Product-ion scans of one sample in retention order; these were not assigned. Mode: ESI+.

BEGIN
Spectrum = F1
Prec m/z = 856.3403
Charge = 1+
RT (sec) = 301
| Peak m/z | relative abundance |
| ---: | ---: |
| 325.0594 | 9 |
| 326.0667 | 9 |
| 327.0752 | 9 |
| 342.0623 | 29 |
| 381.0732 | 31 |
| 398.0760 | 54 |
| 413.0906 | 9 |
| 511.1131 | 26 |
| 528.1416 | 100 |
| 529.1467 | 28 |
| 569.2059 | 14 |
| 686.2109 | 12 |
| 728.2215 | 14 |
| 856.3414 | 32 |
END

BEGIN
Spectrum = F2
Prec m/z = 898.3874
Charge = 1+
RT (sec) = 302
| Peak m/z | relative abundance |
| ---: | ---: |
| 342.0622 | 8 |
| 381.0730 | 25 |
| 397.1786 | 11 |
| 398.0757 | 42 |
| 425.1725 | 6 |
| 511.1128 | 22 |
| 528.1414 | 100 |
| 529.1464 | 28 |
| 583.2578 | 16 |
| 611.2526 | 34 |
| 612.2557 | 5 |
| 880.3774 | 36 |
| 881.3800 | 11 |
| 898.3878 | 64 |
END

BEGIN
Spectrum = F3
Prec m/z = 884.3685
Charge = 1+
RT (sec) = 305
| Peak m/z | relative abundance |
| ---: | ---: |
| 325.0597 | 7 |
| 342.0618 | 8 |
| 381.0730 | 30 |
| 383.1634 | 12 |
| 398.0757 | 53 |
| 411.1569 | 8 |
| 511.1126 | 27 |
| 528.1414 | 100 |
| 529.1467 | 33 |
| 569.2410 | 18 |
| 597.2366 | 30 |
| 866.3613 | 25 |
| 867.3671 | 7 |
| 884.3694 | 54 |
END

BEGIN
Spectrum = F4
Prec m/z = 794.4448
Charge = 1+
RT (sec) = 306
| Peak m/z | relative abundance |
| ---: | ---: |
| 395.1351 | 20 |
| 409.1509 | 7 |
| 412.1615 | 72 |
| 413.1649 | 8 |
| 426.1771 | 31 |
| 465.1882 | 56 |
| 466.1916 | 7 |
| 479.2037 | 17 |
| 483.1988 | 23 |
| 497.2140 | 9 |
| 758.4237 | 7 |
| 776.4340 | 63 |
| 777.4371 | 16 |
| 794.4453 | 100 |
END

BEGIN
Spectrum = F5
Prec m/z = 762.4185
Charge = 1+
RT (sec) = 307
| Peak m/z | relative abundance |
| ---: | ---: |
| 362.1244 | 4 |
| 363.1086 | 13 |
| 380.1354 | 81 |
| 381.1387 | 9 |
| 382.1515 | 4 |
| 433.1619 | 48 |
| 434.1653 | 7 |
| 435.1771 | 4 |
| 451.1724 | 18 |
| 452.1753 | 3 |
| 522.2089 | 6 |
| 744.4080 | 45 |
| 745.4113 | 13 |
| 762.4190 | 100 |
END

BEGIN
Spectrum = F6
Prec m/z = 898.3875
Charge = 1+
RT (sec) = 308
| Peak m/z | relative abundance |
| ---: | ---: |
| 325.0595 | 6 |
| 342.0620 | 7 |
| 381.0729 | 27 |
| 397.1784 | 14 |
| 398.0757 | 43 |
| 511.1133 | 24 |
| 528.1414 | 100 |
| 529.1465 | 26 |
| 583.2577 | 17 |
| 611.2526 | 34 |
| 612.2558 | 6 |
| 880.3775 | 29 |
| 881.3801 | 9 |
| 898.3880 | 54 |
END

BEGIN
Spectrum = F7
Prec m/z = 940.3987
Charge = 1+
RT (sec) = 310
| Peak m/z | relative abundance |
| ---: | ---: |
| 326.1411 | 7 |
| 381.0731 | 30 |
| 382.0796 | 7 |
| 398.0759 | 45 |
| 423.1937 | 11 |
| 511.1127 | 26 |
| 528.1417 | 100 |
| 529.1472 | 31 |
| 624.2610 | 13 |
| 625.2659 | 13 |
| 652.2560 | 20 |
| 653.2626 | 25 |
| 922.3887 | 18 |
| 940.3981 | 53 |
END

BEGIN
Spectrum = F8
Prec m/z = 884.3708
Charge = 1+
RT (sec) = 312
| Peak m/z | relative abundance |
| ---: | ---: |
| 325.0584 | 6 |
| 327.0753 | 6 |
| 342.0621 | 10 |
| 381.0732 | 25 |
| 383.1629 | 11 |
| 398.0758 | 39 |
| 511.1136 | 29 |
| 528.1415 | 100 |
| 529.1473 | 32 |
| 569.2440 | 12 |
| 597.2361 | 25 |
| 866.3616 | 21 |
| 867.3606 | 6 |
| 884.3718 | 48 |
END

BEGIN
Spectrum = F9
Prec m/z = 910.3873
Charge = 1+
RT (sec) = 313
| Peak m/z | relative abundance |
| ---: | ---: |
| 342.0620 | 10 |
| 381.0730 | 25 |
| 398.0758 | 43 |
| 511.1134 | 26 |
| 528.1414 | 100 |
| 529.1472 | 25 |
| 577.2473 | 10 |
| 595.2581 | 13 |
| 605.2425 | 8 |
| 623.2530 | 22 |
| 874.3658 | 9 |
| 892.3774 | 48 |
| 893.3801 | 16 |
| 910.3880 | 28 |
END

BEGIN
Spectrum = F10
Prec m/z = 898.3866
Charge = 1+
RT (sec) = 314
| Peak m/z | relative abundance |
| ---: | ---: |
| 381.0730 | 29 |
| 397.1787 | 12 |
| 398.0760 | 49 |
| 399.0792 | 13 |
| 511.1131 | 28 |
| 528.1416 | 100 |
| 529.1458 | 45 |
| 530.1496 | 11 |
| 582.2465 | 11 |
| 583.2568 | 17 |
| 610.2410 | 14 |
| 611.2521 | 32 |
| 880.3772 | 29 |
| 898.3870 | 58 |
END

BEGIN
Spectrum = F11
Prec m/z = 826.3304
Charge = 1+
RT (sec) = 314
| Peak m/z | relative abundance |
| ---: | ---: |
| 287.0201 | 8 |
| 325.0597 | 10 |
| 326.0666 | 8 |
| 327.0752 | 10 |
| 342.0623 | 32 |
| 381.0730 | 38 |
| 398.0759 | 60 |
| 511.1137 | 34 |
| 511.1997 | 26 |
| 528.1415 | 100 |
| 529.1470 | 28 |
| 539.1954 | 17 |
| 808.3206 | 13 |
| 826.3312 | 61 |
END

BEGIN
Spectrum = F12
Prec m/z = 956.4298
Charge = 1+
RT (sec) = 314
| Peak m/z | relative abundance |
| ---: | ---: |
| 381.0728 | 26 |
| 393.1481 | 6 |
| 398.0764 | 39 |
| 511.1131 | 19 |
| 528.1417 | 100 |
| 529.1473 | 23 |
| 640.2947 | 8 |
| 641.3008 | 17 |
| 651.2846 | 7 |
| 669.2947 | 26 |
| 920.4095 | 7 |
| 938.4202 | 24 |
| 939.4225 | 6 |
| 956.4302 | 68 |
END

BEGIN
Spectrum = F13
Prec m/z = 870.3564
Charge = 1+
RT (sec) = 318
| Peak m/z | relative abundance |
| ---: | ---: |
| 325.0592 | 9 |
| 326.0670 | 8 |
| 327.0754 | 8 |
| 342.0622 | 25 |
| 381.0732 | 28 |
| 398.0759 | 47 |
| 399.0776 | 9 |
| 511.1131 | 31 |
| 528.1415 | 100 |
| 529.1468 | 29 |
| 583.2218 | 13 |
| 686.2113 | 11 |
| 728.2224 | 18 |
| 870.3569 | 34 |
END

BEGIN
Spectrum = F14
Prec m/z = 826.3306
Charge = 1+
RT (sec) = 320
| Peak m/z | relative abundance |
| ---: | ---: |
| 287.0201 | 10 |
| 325.0593 | 11 |
| 326.0668 | 10 |
| 327.0752 | 11 |
| 342.0623 | 35 |
| 381.0731 | 38 |
| 398.0759 | 64 |
| 511.1139 | 36 |
| 511.1999 | 28 |
| 528.1416 | 100 |
| 529.1469 | 27 |
| 539.1951 | 19 |
| 808.3205 | 14 |
| 826.3312 | 55 |
END

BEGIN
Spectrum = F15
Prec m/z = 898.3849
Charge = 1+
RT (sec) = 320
| Peak m/z | relative abundance |
| ---: | ---: |
| 379.1670 | 9 |
| 381.0732 | 36 |
| 398.0759 | 55 |
| 511.1113 | 22 |
| 512.1176 | 10 |
| 528.1417 | 100 |
| 529.1465 | 50 |
| 530.1478 | 10 |
| 582.2459 | 9 |
| 583.2572 | 16 |
| 610.2405 | 10 |
| 611.2536 | 31 |
| 880.3768 | 31 |
| 898.3843 | 53 |
END

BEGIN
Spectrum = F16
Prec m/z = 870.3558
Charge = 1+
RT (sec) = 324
| Peak m/z | relative abundance |
| ---: | ---: |
| 325.0596 | 9 |
| 327.0746 | 8 |
| 342.0621 | 28 |
| 381.0728 | 34 |
| 398.0757 | 49 |
| 399.0771 | 9 |
| 413.0904 | 8 |
| 511.1131 | 29 |
| 528.1412 | 100 |
| 529.1469 | 31 |
| 583.2220 | 11 |
| 686.2106 | 11 |
| 728.2212 | 15 |
| 870.3569 | 34 |
END

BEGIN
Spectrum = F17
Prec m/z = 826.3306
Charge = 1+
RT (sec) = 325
| Peak m/z | relative abundance |
| ---: | ---: |
| 287.0200 | 8 |
| 325.0591 | 10 |
| 326.0667 | 8 |
| 327.0751 | 11 |
| 342.0622 | 35 |
| 381.0731 | 37 |
| 398.0758 | 63 |
| 511.1137 | 35 |
| 511.1996 | 28 |
| 528.1415 | 100 |
| 529.1471 | 28 |
| 539.1951 | 18 |
| 808.3197 | 13 |
| 826.3306 | 57 |
END

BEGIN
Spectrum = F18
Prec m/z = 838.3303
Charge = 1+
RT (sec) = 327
| Peak m/z | relative abundance |
| ---: | ---: |
| 287.0202 | 10 |
| 325.0602 | 10 |
| 327.0753 | 10 |
| 342.0621 | 37 |
| 365.1159 | 13 |
| 381.0731 | 44 |
| 398.0757 | 67 |
| 511.1128 | 35 |
| 523.2001 | 31 |
| 528.1415 | 100 |
| 529.1473 | 32 |
| 551.1953 | 22 |
| 820.3202 | 15 |
| 838.3307 | 50 |
END

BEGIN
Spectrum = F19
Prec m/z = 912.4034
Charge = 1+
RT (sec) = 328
| Peak m/z | relative abundance |
| ---: | ---: |
| 325.0594 | 5 |
| 342.0620 | 8 |
| 381.0728 | 25 |
| 398.0757 | 44 |
| 411.1939 | 13 |
| 511.1129 | 25 |
| 528.1413 | 100 |
| 529.1464 | 28 |
| 597.2733 | 17 |
| 625.2682 | 34 |
| 626.2713 | 7 |
| 894.3931 | 34 |
| 895.3954 | 10 |
| 912.4036 | 60 |
END

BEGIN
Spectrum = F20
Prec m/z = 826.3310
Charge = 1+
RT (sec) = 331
| Peak m/z | relative abundance |
| ---: | ---: |
| 325.0597 | 11 |
| 326.0668 | 12 |
| 342.0621 | 35 |
| 380.0646 | 11 |
| 381.0729 | 47 |
| 382.0801 | 11 |
| 398.0756 | 69 |
| 511.1138 | 35 |
| 511.1996 | 25 |
| 528.1420 | 100 |
| 529.1467 | 30 |
| 539.1947 | 20 |
| 808.3163 | 21 |
| 826.3297 | 67 |
END

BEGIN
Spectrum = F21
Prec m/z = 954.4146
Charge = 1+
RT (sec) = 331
| Peak m/z | relative abundance |
| ---: | ---: |
| 325.0593 | 8 |
| 381.0730 | 21 |
| 398.0758 | 42 |
| 437.2090 | 9 |
| 511.1131 | 24 |
| 528.1411 | 100 |
| 529.1459 | 26 |
| 638.2762 | 14 |
| 639.2849 | 7 |
| 666.2711 | 15 |
| 667.2766 | 19 |
| 854.3603 | 6 |
| 936.4016 | 17 |
| 954.4151 | 51 |
END

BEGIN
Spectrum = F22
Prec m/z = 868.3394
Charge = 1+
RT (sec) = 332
| Peak m/z | relative abundance |
| ---: | ---: |
| 159.0915 | 6 |
| 342.0625 | 31 |
| 381.0728 | 11 |
| 398.0761 | 11 |
| 399.0753 | 10 |
| 437.0988 | 8 |
| 454.1224 | 5 |
| 455.1095 | 6 |
| 511.1140 | 8 |
| 528.1408 | 27 |
| 529.1458 | 5 |
| 668.2020 | 13 |
| 686.2107 | 100 |
| 687.2139 | 19 |
END

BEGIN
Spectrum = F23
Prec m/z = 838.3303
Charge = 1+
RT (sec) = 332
| Peak m/z | relative abundance |
| ---: | ---: |
| 287.0197 | 11 |
| 325.0598 | 10 |
| 327.0754 | 16 |
| 342.0623 | 36 |
| 365.1159 | 11 |
| 381.0730 | 33 |
| 398.0757 | 58 |
| 511.1128 | 36 |
| 523.2002 | 35 |
| 528.1415 | 100 |
| 529.1476 | 28 |
| 551.1948 | 24 |
| 820.3206 | 16 |
| 838.3311 | 55 |
END

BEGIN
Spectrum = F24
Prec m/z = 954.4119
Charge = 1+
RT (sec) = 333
| Peak m/z | relative abundance |
| ---: | ---: |
| 381.0731 | 28 |
| 398.0759 | 49 |
| 511.1138 | 26 |
| 528.1414 | 100 |
| 529.1481 | 21 |
| 567.2277 | 7 |
| 595.2200 | 7 |
| 638.2750 | 13 |
| 639.2838 | 17 |
| 666.2709 | 18 |
| 667.2794 | 17 |
| 936.4052 | 22 |
| 937.4036 | 7 |
| 954.4152 | 56 |
END

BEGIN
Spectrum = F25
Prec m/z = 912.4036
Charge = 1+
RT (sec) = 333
| Peak m/z | relative abundance |
| ---: | ---: |
| 342.0620 | 8 |
| 381.0728 | 28 |
| 398.0758 | 45 |
| 411.1940 | 13 |
| 439.1881 | 5 |
| 511.1131 | 25 |
| 528.1413 | 100 |
| 529.1465 | 28 |
| 597.2734 | 18 |
| 625.2685 | 38 |
| 626.2713 | 7 |
| 894.3928 | 31 |
| 895.3972 | 11 |
| 912.4031 | 55 |
END

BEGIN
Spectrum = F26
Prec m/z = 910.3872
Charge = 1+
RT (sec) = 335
| Peak m/z | relative abundance |
| ---: | ---: |
| 381.0729 | 33 |
| 393.1833 | 20 |
| 398.0757 | 57 |
| 409.1783 | 22 |
| 421.1782 | 18 |
| 437.1726 | 12 |
| 511.1131 | 32 |
| 528.1412 | 100 |
| 529.1468 | 30 |
| 595.2578 | 36 |
| 623.2528 | 56 |
| 624.2553 | 10 |
| 892.3779 | 13 |
| 910.3879 | 49 |
END

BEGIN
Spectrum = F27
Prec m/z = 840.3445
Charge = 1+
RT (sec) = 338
| Peak m/z | relative abundance |
| ---: | ---: |
| 287.0201 | 10 |
| 325.0592 | 12 |
| 326.0659 | 9 |
| 342.0624 | 34 |
| 381.0729 | 36 |
| 398.0759 | 58 |
| 399.0791 | 10 |
| 511.1128 | 32 |
| 525.2158 | 30 |
| 528.1414 | 100 |
| 529.1459 | 30 |
| 553.2111 | 19 |
| 822.3364 | 13 |
| 840.3459 | 50 |
END

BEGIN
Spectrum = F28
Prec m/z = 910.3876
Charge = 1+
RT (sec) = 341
| Peak m/z | relative abundance |
| ---: | ---: |
| 381.0731 | 33 |
| 393.1836 | 21 |
| 398.0759 | 55 |
| 409.1785 | 19 |
| 421.1782 | 18 |
| 437.1731 | 12 |
| 511.1135 | 27 |
| 528.1415 | 100 |
| 529.1470 | 28 |
| 595.2579 | 40 |
| 623.2529 | 54 |
| 624.2565 | 11 |
| 892.3773 | 10 |
| 910.3882 | 49 |
END

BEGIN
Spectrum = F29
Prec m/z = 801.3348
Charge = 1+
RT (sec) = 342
| Peak m/z | relative abundance |
| ---: | ---: |
| 287.0199 | 8 |
| 298.0353 | 6 |
| 324.0515 | 6 |
| 325.0594 | 16 |
| 342.0622 | 37 |
| 398.0759 | 15 |
| 445.1169 | 5 |
| 472.1036 | 5 |
| 486.2050 | 9 |
| 489.1307 | 100 |
| 490.1354 | 20 |
| 619.2301 | 8 |
| 783.3249 | 12 |
| 801.3353 | 44 |
END

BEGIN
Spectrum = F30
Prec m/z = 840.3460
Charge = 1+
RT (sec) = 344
| Peak m/z | relative abundance |
| ---: | ---: |
| 287.0199 | 12 |
| 325.0594 | 12 |
| 326.0666 | 10 |
| 327.0751 | 11 |
| 342.0622 | 34 |
| 381.0731 | 37 |
| 398.0759 | 60 |
| 511.1133 | 34 |
| 525.2159 | 28 |
| 528.1415 | 100 |
| 529.1470 | 29 |
| 553.2107 | 20 |
| 822.3358 | 16 |
| 840.3463 | 61 |
END

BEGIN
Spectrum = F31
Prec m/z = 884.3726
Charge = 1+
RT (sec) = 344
| Peak m/z | relative abundance |
| ---: | ---: |
| 325.0594 | 7 |
| 327.0750 | 7 |
| 342.0621 | 21 |
| 381.0730 | 27 |
| 398.0759 | 45 |
| 413.0902 | 8 |
| 441.0852 | 7 |
| 511.1138 | 27 |
| 528.1415 | 100 |
| 529.1462 | 26 |
| 597.2368 | 13 |
| 686.2106 | 11 |
| 728.2229 | 13 |
| 884.3729 | 36 |
END

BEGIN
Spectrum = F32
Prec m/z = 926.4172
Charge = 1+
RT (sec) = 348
| Peak m/z | relative abundance |
| ---: | ---: |
| 325.0594 | 6 |
| 342.0617 | 7 |
| 381.0731 | 23 |
| 398.0757 | 44 |
| 399.0778 | 6 |
| 425.2097 | 11 |
| 511.1126 | 20 |
| 528.1415 | 100 |
| 529.1469 | 28 |
| 611.2896 | 17 |
| 639.2843 | 35 |
| 908.4088 | 42 |
| 909.4121 | 12 |
| 926.4196 | 64 |
END

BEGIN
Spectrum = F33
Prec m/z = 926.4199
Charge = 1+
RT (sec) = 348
| Peak m/z | relative abundance |
| ---: | ---: |
| 342.0620 | 8 |
| 381.0733 | 25 |
| 398.0759 | 37 |
| 399.0793 | 5 |
| 425.2100 | 9 |
| 511.1130 | 21 |
| 528.1415 | 100 |
| 529.1470 | 28 |
| 611.2889 | 17 |
| 639.2842 | 32 |
| 640.2890 | 5 |
| 908.4090 | 39 |
| 909.4124 | 9 |
| 926.4198 | 54 |
END

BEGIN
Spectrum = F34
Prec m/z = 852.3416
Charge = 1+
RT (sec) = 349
| Peak m/z | relative abundance |
| ---: | ---: |
| 130.0649 | 9 |
| 325.0593 | 11 |
| 327.0742 | 8 |
| 342.0620 | 25 |
| 381.0735 | 33 |
| 398.0759 | 49 |
| 484.1277 | 8 |
| 511.1119 | 25 |
| 528.1418 | 100 |
| 529.1469 | 28 |
| 537.2164 | 24 |
| 565.2097 | 9 |
| 834.3438 | 12 |
| 852.3470 | 43 |
END

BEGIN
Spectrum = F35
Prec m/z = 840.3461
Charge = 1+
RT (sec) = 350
| Peak m/z | relative abundance |
| ---: | ---: |
| 287.0198 | 14 |
| 325.0591 | 12 |
| 326.0667 | 10 |
| 327.0751 | 12 |
| 342.0622 | 35 |
| 381.0731 | 40 |
| 398.0758 | 65 |
| 511.1134 | 39 |
| 525.2158 | 30 |
| 528.1414 | 100 |
| 529.1469 | 27 |
| 553.2107 | 21 |
| 822.3358 | 13 |
| 840.3463 | 54 |
END

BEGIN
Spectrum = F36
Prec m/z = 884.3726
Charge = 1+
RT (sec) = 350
| Peak m/z | relative abundance |
| ---: | ---: |
| 325.0598 | 10 |
| 327.0750 | 10 |
| 342.0621 | 30 |
| 381.0731 | 33 |
| 398.0760 | 50 |
| 399.0763 | 8 |
| 413.0912 | 8 |
| 511.1129 | 29 |
| 528.1415 | 100 |
| 529.1469 | 32 |
| 597.2375 | 13 |
| 686.2114 | 11 |
| 728.2214 | 19 |
| 884.3726 | 40 |
END

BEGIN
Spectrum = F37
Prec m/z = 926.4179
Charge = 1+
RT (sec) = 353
| Peak m/z | relative abundance |
| ---: | ---: |
| 325.0596 | 6 |
| 342.0621 | 7 |
| 381.0728 | 25 |
| 398.0763 | 45 |
| 425.2094 | 12 |
| 511.1136 | 26 |
| 528.1414 | 100 |
| 529.1461 | 27 |
| 593.2782 | 6 |
| 611.2872 | 10 |
| 639.2850 | 29 |
| 908.4072 | 38 |
| 909.4110 | 13 |
| 926.4199 | 52 |
END

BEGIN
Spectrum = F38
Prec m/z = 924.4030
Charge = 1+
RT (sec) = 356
| Peak m/z | relative abundance |
| ---: | ---: |
| 381.0730 | 36 |
| 398.0756 | 58 |
| 407.1995 | 24 |
| 423.1939 | 20 |
| 435.1946 | 17 |
| 451.1895 | 12 |
| 511.1142 | 34 |
| 528.1414 | 100 |
| 529.1470 | 30 |
| 609.2737 | 32 |
| 637.2686 | 60 |
| 638.2719 | 14 |
| 906.3918 | 14 |
| 924.4036 | 60 |
END

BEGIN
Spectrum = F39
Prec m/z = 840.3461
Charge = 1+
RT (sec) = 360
| Peak m/z | relative abundance |
| ---: | ---: |
| 287.0200 | 9 |
| 326.0674 | 12 |
| 327.0748 | 8 |
| 342.0623 | 35 |
| 381.0730 | 45 |
| 398.0758 | 60 |
| 511.1131 | 29 |
| 512.1186 | 9 |
| 525.2158 | 30 |
| 528.1416 | 100 |
| 529.1471 | 28 |
| 553.2111 | 17 |
| 822.3361 | 14 |
| 840.3458 | 56 |
END

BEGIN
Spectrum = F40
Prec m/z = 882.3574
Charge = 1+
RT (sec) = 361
| Peak m/z | relative abundance |
| ---: | ---: |
| 327.0750 | 5 |
| 342.0621 | 32 |
| 381.0729 | 9 |
| 398.0759 | 15 |
| 399.0746 | 10 |
| 437.0986 | 6 |
| 454.1219 | 6 |
| 455.1089 | 9 |
| 511.1139 | 12 |
| 528.1418 | 26 |
| 668.1996 | 12 |
| 686.2105 | 100 |
| 687.2126 | 17 |
| 882.3534 | 5 |
END

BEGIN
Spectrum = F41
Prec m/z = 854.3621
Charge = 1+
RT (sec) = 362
| Peak m/z | relative abundance |
| ---: | ---: |
| 287.0199 | 8 |
| 325.0593 | 12 |
| 326.0666 | 9 |
| 327.0750 | 10 |
| 342.0621 | 33 |
| 381.0729 | 38 |
| 398.0757 | 62 |
| 511.1132 | 34 |
| 528.1414 | 100 |
| 529.1468 | 30 |
| 539.2312 | 27 |
| 567.2265 | 17 |
| 836.3511 | 15 |
| 854.3618 | 59 |
END

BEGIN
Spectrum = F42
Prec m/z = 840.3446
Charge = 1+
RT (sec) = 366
| Peak m/z | relative abundance |
| ---: | ---: |
| 325.0592 | 9 |
| 327.0750 | 11 |
| 342.0623 | 37 |
| 381.0731 | 35 |
| 398.0758 | 63 |
| 484.1277 | 9 |
| 511.1132 | 40 |
| 525.2156 | 29 |
| 528.1413 | 100 |
| 529.1467 | 28 |
| 553.2116 | 16 |
| 563.5032 | 12 |
| 822.3373 | 12 |
| 840.3459 | 50 |
END

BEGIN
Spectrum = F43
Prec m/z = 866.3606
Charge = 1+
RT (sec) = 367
| Peak m/z | relative abundance |
| ---: | ---: |
| 327.0745 | 16 |
| 342.0621 | 35 |
| 365.1518 | 13 |
| 381.0724 | 42 |
| 398.0758 | 77 |
| 511.1144 | 44 |
| 512.1172 | 12 |
| 528.1412 | 100 |
| 529.1469 | 28 |
| 551.2321 | 35 |
| 579.2276 | 21 |
| 831.3489 | 14 |
| 848.3470 | 14 |
| 866.3610 | 52 |
END

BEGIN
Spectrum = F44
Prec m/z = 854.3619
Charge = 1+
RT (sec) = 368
| Peak m/z | relative abundance |
| ---: | ---: |
| 287.0198 | 8 |
| 325.0594 | 11 |
| 326.0665 | 8 |
| 327.0750 | 11 |
| 342.0623 | 33 |
| 381.0731 | 37 |
| 398.0759 | 60 |
| 511.1133 | 33 |
| 528.1415 | 100 |
| 529.1470 | 30 |
| 539.2314 | 25 |
| 567.2266 | 17 |
| 836.3515 | 14 |
| 854.3619 | 57 |
END

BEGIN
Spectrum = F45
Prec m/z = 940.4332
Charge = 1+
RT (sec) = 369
| Peak m/z | relative abundance |
| ---: | ---: |
| 342.0621 | 11 |
| 381.0730 | 22 |
| 398.0755 | 44 |
| 439.2265 | 9 |
| 511.1137 | 29 |
| 528.1412 | 100 |
| 529.1464 | 26 |
| 625.3061 | 17 |
| 635.2897 | 6 |
| 653.2999 | 34 |
| 904.4174 | 6 |
| 922.4241 | 46 |
| 923.4238 | 10 |
| 940.4338 | 66 |
END

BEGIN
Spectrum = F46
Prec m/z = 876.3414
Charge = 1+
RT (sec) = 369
| Peak m/z | relative abundance |
| ---: | ---: |
| 113.0594 | 1 |
| 123.0802 | 2 |
| 305.2193 | 3 |
| 333.2147 | 3 |
| 365.2426 | 1 |
| 489.2809 | 1 |
| 491.3003 | 5 |
| 507.2949 | 2 |
| 519.2939 | 1 |
| 591.2219 | 1 |
| 607.2166 | 3 |
| 857.3674 | 1 |
| 858.3658 | 2 |
| 876.3409 | 100 |
END

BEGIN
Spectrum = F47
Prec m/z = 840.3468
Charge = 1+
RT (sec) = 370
| Peak m/z | relative abundance |
| ---: | ---: |
| 123.0807 | 11 |
| 325.0592 | 13 |
| 327.0741 | 10 |
| 342.0620 | 34 |
| 381.0731 | 46 |
| 398.0761 | 64 |
| 511.1131 | 38 |
| 525.2152 | 32 |
| 528.1412 | 100 |
| 529.1475 | 24 |
| 553.2108 | 28 |
| 563.5023 | 24 |
| 822.3320 | 15 |
| 840.3483 | 68 |
END

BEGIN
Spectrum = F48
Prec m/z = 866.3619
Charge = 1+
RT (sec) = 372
| Peak m/z | relative abundance |
| ---: | ---: |
| 325.0591 | 11 |
| 326.0659 | 11 |
| 327.0752 | 13 |
| 342.0623 | 34 |
| 381.0725 | 46 |
| 393.1473 | 12 |
| 398.0756 | 61 |
| 511.1132 | 39 |
| 528.1415 | 100 |
| 529.1462 | 23 |
| 551.2308 | 28 |
| 579.2247 | 21 |
| 848.3463 | 14 |
| 866.3605 | 55 |
END

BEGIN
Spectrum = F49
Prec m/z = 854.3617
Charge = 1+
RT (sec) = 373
| Peak m/z | relative abundance |
| ---: | ---: |
| 287.0198 | 8 |
| 325.0594 | 11 |
| 326.0663 | 9 |
| 327.0748 | 10 |
| 342.0622 | 31 |
| 381.0729 | 39 |
| 398.0758 | 67 |
| 511.1135 | 36 |
| 528.1413 | 100 |
| 529.1466 | 29 |
| 539.2314 | 27 |
| 567.2262 | 23 |
| 836.3514 | 13 |
| 854.3617 | 58 |
END

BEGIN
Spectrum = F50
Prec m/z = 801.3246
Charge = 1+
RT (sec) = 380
| Peak m/z | relative abundance |
| ---: | ---: |
| 131.0816 | 5 |
| 145.0974 | 4 |
| 159.0917 | 10 |
| 171.0760 | 2 |
| 271.1396 | 3 |
| 289.1508 | 4 |
| 369.2747 | 6 |
| 387.0511 | 20 |
| 388.0542 | 2 |
| 415.0461 | 6 |
| 433.0567 | 100 |
| 434.0598 | 9 |
| 801.3240 | 33 |
END

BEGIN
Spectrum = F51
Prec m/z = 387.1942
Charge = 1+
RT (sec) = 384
| Peak m/z | relative abundance |
| ---: | ---: |
| 105.0699 | 4 |
| 119.0492 | 9 |
| 175.0154 | 14 |
| 231.0780 | 5 |
| 275.0677 | 10 |
| 331.1304 | 100 |
| 332.1339 | 11 |
| 387.1935 | 8 |
END

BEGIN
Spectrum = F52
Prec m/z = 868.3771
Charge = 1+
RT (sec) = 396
| Peak m/z | relative abundance |
| ---: | ---: |
| 287.0200 | 9 |
| 325.0594 | 11 |
| 326.0668 | 9 |
| 327.0750 | 11 |
| 342.0622 | 31 |
| 381.0729 | 39 |
| 398.0758 | 64 |
| 511.1131 | 36 |
| 528.1412 | 100 |
| 529.1469 | 25 |
| 553.2473 | 27 |
| 581.2421 | 17 |
| 850.3673 | 14 |
| 868.3773 | 58 |
END

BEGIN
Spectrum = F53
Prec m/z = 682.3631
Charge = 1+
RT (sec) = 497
| Peak m/z | relative abundance |
| ---: | ---: |
| 123.0416 | 3 |
| 393.0858 | 3 |
| 525.1801 | 23 |
| 526.1835 | 3 |
| 527.1867 | 6 |
| 528.1879 | 8 |
| 581.2428 | 100 |
| 582.2458 | 16 |
| 583.2493 | 9 |
| 584.2516 | 22 |
| 585.2554 | 7 |
| 637.3053 | 40 |
| 638.3091 | 10 |
| 640.3135 | 6 |
END

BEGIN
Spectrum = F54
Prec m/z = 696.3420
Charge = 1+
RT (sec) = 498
| Peak m/z | relative abundance |
| ---: | ---: |
| 393.0860 | 3 |
| 469.1171 | 2 |
| 525.1800 | 28 |
| 526.1835 | 4 |
| 581.2429 | 100 |
| 582.2462 | 16 |
| 637.3054 | 31 |
| 638.3083 | 6 |
END

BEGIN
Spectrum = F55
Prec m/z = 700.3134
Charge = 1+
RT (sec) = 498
| Peak m/z | relative abundance |
| ---: | ---: |
| 659.2875 | 100 |
| 660.2906 | 22 |
| 700.3139 | 17 |
END

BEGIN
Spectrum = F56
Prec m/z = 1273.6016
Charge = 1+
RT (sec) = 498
| Peak m/z | relative abundance |
| ---: | ---: |
| 393.0870 | 3 |
| 469.1182 | 2 |
| 525.1797 | 25 |
| 581.2429 | 100 |
| 582.2462 | 7 |
| 637.3052 | 28 |
| 638.3103 | 4 |
END

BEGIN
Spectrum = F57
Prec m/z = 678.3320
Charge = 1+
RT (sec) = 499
| Peak m/z | relative abundance |
| ---: | ---: |
| 337.0233 | 2 |
| 393.0860 | 4 |
| 469.1176 | 3 |
| 525.1799 | 33 |
| 526.1832 | 5 |
| 537.4880 | 2 |
| 581.2427 | 100 |
| 582.2460 | 19 |
| 637.3051 | 21 |
| 638.3085 | 5 |
END

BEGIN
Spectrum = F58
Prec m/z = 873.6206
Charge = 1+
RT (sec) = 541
| Peak m/z | relative abundance |
| ---: | ---: |
| 315.1569 | 2 |
| 441.2975 | 88 |
| 442.3009 | 11 |
| 455.3131 | 100 |
| 456.3167 | 12 |
| 482.3240 | 3 |
| 496.3400 | 3 |
END

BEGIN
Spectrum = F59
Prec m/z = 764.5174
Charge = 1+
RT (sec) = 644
| Peak m/z | relative abundance |
| ---: | ---: |
| 167.9798 | 11 |
| 185.9902 | 4 |
| 329.2422 | 2 |
| 415.2218 | 8 |
| 443.2531 | 3 |
| 458.2653 | 1 |
| 466.2311 | 1 |
| 480.2463 | 9 |
| 481.2499 | 1 |
| 508.2772 | 2 |
| 609.5453 | 6 |
| 721.4758 | 4 |
| 743.0040 | 1 |
| 764.5176 | 100 |
END

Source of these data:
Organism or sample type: Streptomyces sp.
Instrument: Q Exactive
Study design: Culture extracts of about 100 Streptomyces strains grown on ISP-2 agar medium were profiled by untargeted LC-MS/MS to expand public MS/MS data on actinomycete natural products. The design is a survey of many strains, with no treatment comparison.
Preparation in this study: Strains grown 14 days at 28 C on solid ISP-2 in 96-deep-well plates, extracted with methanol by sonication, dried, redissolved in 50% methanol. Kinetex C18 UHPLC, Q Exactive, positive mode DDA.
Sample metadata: method: C18 reversed phase, positive mode DDA, Q Exactive; extract: methanol; time: 14 days; material: culture extract; medium: ISP-2 agar
Project: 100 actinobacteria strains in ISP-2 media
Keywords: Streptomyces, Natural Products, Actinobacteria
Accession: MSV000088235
